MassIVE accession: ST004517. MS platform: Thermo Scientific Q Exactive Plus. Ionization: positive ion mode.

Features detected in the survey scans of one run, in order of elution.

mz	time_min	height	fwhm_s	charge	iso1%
405.5979	9.07	3.9e6	6	3	57
394.2469	9.07	3.8e6	4	3	62
388.5713	9.07	3.1e6	3	3	56
575.8431	9.07	2.7e6	6	2	57
399.9224	9.07	2.5e6	4	3	61
567.3297	9.07	1.7e6	5	2	51
519.2432	9.07	1.6e6	4	1	29
333.1446	9.11	7.7e5	5	1	19
301.1184	9.11	6.9e5	5	1	17
540.3480	9.11	5.9e5	4	2	59
580.3376	9.11	5.3e5	3	2	54
591.3459	9.14	8.4e5	9	2	61
454.9557	9.14	4.9e5	7	3	55
459.2857	9.15	4.3e6	3	2	45
450.7724	9.15	2.6e6	3	2	39
442.2592	9.15	8.5e5	3	2	48
444.2622	9.15	7.4e5	7	2	39
403.2469	9.16	4.4e6	3	3	57
597.8561	9.16	1.8e6	6	2	68
589.3428	9.16	1.2e6	5	2	53
421.9249	9.16	4.9e5	3	3	47
418.2125	9.18	2.1e6	3	1	26
410.2579	9.18	1.1e6	5	3	63
481.3166	9.18	5.1e5	4	2	42
255.0653	9.19	6.6e5	5	1	15
130.0652	9.20	6.4e5	5	-	-
562.3613	9.22	5.1e5	4	2	66
608.3450	9.23	7.2e5	10	-	-
550.2491	9.23	6.7e5	11	1	28
563.2696	9.24	1.3e6	4	1	30
163.0391	9.24	8.6e5	5	-	-
613.3589	9.24	8.0e5	7	2	58
265.1072	9.24	6.0e5	4	-	-
628.3824	9.26	4.4e6	6	2	60
626.3795	9.26	3.4e6	3	2	64
184.1153	9.26	2.1e6	4	1	9
619.8693	9.26	1.6e6	5	2	59
436.6004	9.26	6.4e5	3	3	57
481.2987	9.27	3.4e6	4	2	50
472.7854	9.27	2.2e6	3	2	49
